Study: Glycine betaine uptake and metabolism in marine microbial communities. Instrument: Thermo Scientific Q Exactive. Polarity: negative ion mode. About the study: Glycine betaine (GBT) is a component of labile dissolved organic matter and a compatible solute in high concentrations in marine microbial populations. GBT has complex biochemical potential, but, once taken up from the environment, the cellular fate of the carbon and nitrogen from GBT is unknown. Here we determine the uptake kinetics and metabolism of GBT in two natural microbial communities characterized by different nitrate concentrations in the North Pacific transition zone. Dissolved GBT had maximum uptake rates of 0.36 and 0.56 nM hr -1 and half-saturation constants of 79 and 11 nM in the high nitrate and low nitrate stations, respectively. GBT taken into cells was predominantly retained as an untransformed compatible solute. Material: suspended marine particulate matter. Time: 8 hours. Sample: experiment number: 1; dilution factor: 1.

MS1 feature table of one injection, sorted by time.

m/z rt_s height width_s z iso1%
91.029 404 6.2e5 4 - -
65.013 404 5.8e5 8 - -
92.024 404 5.1e5 6 - -
68.013 404 4.4e5 6 - -
111.055 404 3.4e5 8 - -
150.066 404 3.3e5 9 - -
136.051 404 3.0e5 16 - -
124.051 404 2.1e5 8 - -
194.905 405 1.5e5 8 - -
129.091 405 9.9e4 5 - -
128.034 405 7.5e4 12 - -
112.985 408 1.3e5 16 - -
111.019 408 1.1e5 20 - -
237.124 409 5.6e5 159 - -
228.932 409 5.3e5 46 - -
82.029 409 3.6e5 21 - -
228.003 409 2.0e5 25 - -
146.071 409 1.0e5 13 - -
227.201 410 1.4e5 46 - -
146.024 410 9.6e4 26 - -
400.868 411 1.7e5 44 - -
114.935 412 5.0e5 21 - -
175.062 412 1.5e5 11 - -
186.078 412 2.4e5 6 - -
72.992 413 1.4e5 24 - -
112.998 413 1.1e5 8 - -
125.035 413 9.4e4 7 - -
141.001 413 8.2e4 7 - -
187.062 413 7.3e4 8 - -
162.066 415 1.3e5 7 - -
114.019 415 1.1e5 6 - -
61.017 416 4.8e5 8 - -
129.091 416 1.3e5 23 - -
105.935 417 1.7e5 15 - -
61.009 417 1.2e5 7 - -
311.169 417 1.2e5 14 - -
164.071 418 2.7e5 25 - -
146.965 418 1.7e5 32 - -
76.969 418 1.2e5 22 - -
188.939 419 4.5e5 53 - -
162.959 419 4.3e5 78 - -
334.897 419 2.4e5 20 - -
194.905 420 1.3e5 32 - -
560.877 421 1.3e5 6 - -
131.035 423 6.3e5 7 - -
118.040 423 6.1e5 8 - -
157.051 423 5.5e5 5 - -
105.045 423 5.4e5 6 - -
159.067 423 4.5e5 7 - -
134.035 423 4.2e5 7 - -
186.078 423 4.0e5 7 - -
148.051 423 3.9e5 5 - -
133.051 423 3.9e5 6 - -
163.061 423 3.9e5 9 - -
173.083 423 2.5e5 8 - -
227.999 423 1.8e5 10 - -
222.915 424 1.6e5 57 - -
112.984 424 1.2e5 62 - -
114.935 425 5.4e5 9 - -
61.027 426 2.9e5 16 - -
87.008 426 1.2e5 65 - -
328.879 426 1.0e5 13 - -
60.967 427 2.1e5 11 - -
122.967 428 2.6e5 73 - -
294.904 429 3.0e5 42 - -
61.998 429 1.8e5 8 - -
92.049 430 8.6e4 7 - -
131.035 432 3.8e5 7 - -
171.067 432 3.1e5 14 - -
117.928 432 2.4e5 45 - -
166.957 432 1.5e5 91 - -
162.067 432 1.4e5 12 - -
129.055 433 6.7e4 8 - -
91.021 434 2.0e5 33 - -
111.055 434 1.6e5 13 - -
110.035 434 1.5e5 33 - -
107.024 434 1.4e5 14 - -
96.008 434 9.8e4 6 - -
227.998 435 1.9e5 9 - -
148.051 436 3.3e5 9 - -
114.019 436 1.5e5 10 - -
138.066 436 1.3e5 14 - -
156.942 437 1.5e5 13 - -
125.899 437 9.4e4 33 - -
100.039 440 7.0e4 8 - -
157.051 441 3.2e5 5 - -
177.077 441 1.4e5 10 - -
208.061 441 9.6e4 11 - -
209.969 441 8.4e4 9 - -
60.870 442 6.2e5 13 - -
61.005 442 3.5e5 19 - -
61.004 442 3.0e5 30 - -
60.967 442 1.9e5 7 - -
146.965 442 1.3e5 28 - -
101.023 442 1.3e5 33 - -
154.087 443 1.0e5 10 - -
61.027 444 2.3e5 20 - -
60.979 444 2.0e5 20 - -
60.967 444 2.0e5 12 - -
117.018 446 1.1e5 7 - -
61.998 447 1.4e5 9 - -
125.994 447 1.3e5 8 - -
146.024 447 9.7e4 15 - -
292.931 448 1.5e5 15 - -
184.007 448 1.4e5 46 - -
115.033 448 1.3e5 13 - -
194.905 448 1.0e5 17 - -
227.997 449 1.5e5 14 - -
180.957 449 1.3e5 33 - -
79.956 449 1.2e5 25 - -
65.013 450 4.2e5 5 - -
136.051 450 3.6e5 4 - -
165.019 450 3.3e5 97 - -
121.028 450 2.6e5 61 - -
99.019 450 2.0e5 32 - -
173.082 450 1.8e5 8 - -
189.077 450 1.7e5 14 - -
138.066 450 1.5e5 5 - -
177.077 450 1.5e5 8 - -
108.019 450 1.2e5 9 - -
186.078 451 1.5e5 9 - -
227.201 451 8.2e4 10 - -
114.935 452 4.4e5 16 - -
252.938 452 1.8e5 24 - -
71.013 452 1.4e5 14 - -
149.046 452 6.2e4 7 - -
126.997 453 4.8e5 19 - -
210.059 453 2.2e5 38 - -
214.080 454 1.4e5 47 - -
175.062 454 1.2e5 12 - -
90.009 454 1.1e5 8 - -
92.049 454 9.8e4 34 - -
146.972 455 1.8e5 27 - -
87.008 455 1.4e5 40 - -
125.994 455 1.3e5 15 - -
358.902 455 1.1e5 8 - -
72.992 456 1.4e5 42 - -
106.980 456 9.6e4 15 - -
60.974 456 9.1e4 7 - -
129.018 457 7.8e4 18 - -
61.027 458 2.4e5 29 - -
99.925 458 1.0e5 24 - -
262.908 458 9.7e4 15 - -
126.997 459 6.0e5 13 - -
126.986 459 2.8e5 28 - -
61.036 459 2.2e5 24 - -
60.967 459 1.8e5 11 - -
144.957 459 1.4e5 25 - -
186.965 460 2.0e5 12 - -
111.055 460 1.9e5 11 - -
112.998 460 1.1e5 32 - -
187.097 460 9.5e4 14 - -
191.019 461 1.5e5 26 - -
560.876 461 8.5e4 17 - -
92.024 462 4.7e5 4 - -
82.040 462 4.4e5 4 - -
136.051 462 4.0e5 4 - -
138.066 462 2.3e5 21 - -
122.035 462 2.1e5 8 - -
60.957 462 1.9e5 6 - -
173.046 462 1.4e5 8 - -
161.045 462 1.3e5 23 - -
239.106 462 7.2e4 8 - -
114.935 463 4.7e5 19 - -
227.999 463 1.2e5 6 - -
129.091 463 1.1e5 34 - -
164.035 463 2.0e5 40 - -
283.130 464 1.9e5 18 - -
107.024 465 2.0e5 42 - -
143.915 465 7.8e4 7 - -
60.967 466 2.0e5 28 - -
94.992 466 6.3e4 8 - -
60.870 467 4.0e5 8 - -
130.086 467 2.1e5 14 - -
71.013 468 1.1e5 12 - -
150.016 469 1.0e5 7 - -
60.870 471 4.9e5 5 - -
163.896 471 9.8e4 4 - -
129.055 471 9.2e4 14 - -
299.685 472 4.3e5 52 - -
61.002 472 4.2e5 12 - -
136.051 472 3.0e5 20 - -
120.908 472 1.1e5 11 - -
200.094 472 9.4e4 8 - -
118.910 472 8.3e4 7 - -
119.034 473 7.5e4 8 - -
120.056 474 4.7e5 9 - -
118.040 474 4.2e5 6 - -
150.066 474 2.5e5 25 - -
175.062 474 1.2e5 12 - -
160.051 474 1.2e5 8 - -
213.088 474 9.6e4 7 - -
303.887 475 1.1e5 10 - -
141.000 475 7.8e4 11 - -
68.013 475 4.0e5 9 - -
105.045 475 3.2e5 12 - -
123.055 475 2.6e5 14 - -
110.035 475 2.3e5 6 - -
95.024 475 1.9e5 10 - -
114.019 475 1.8e5 5 - -
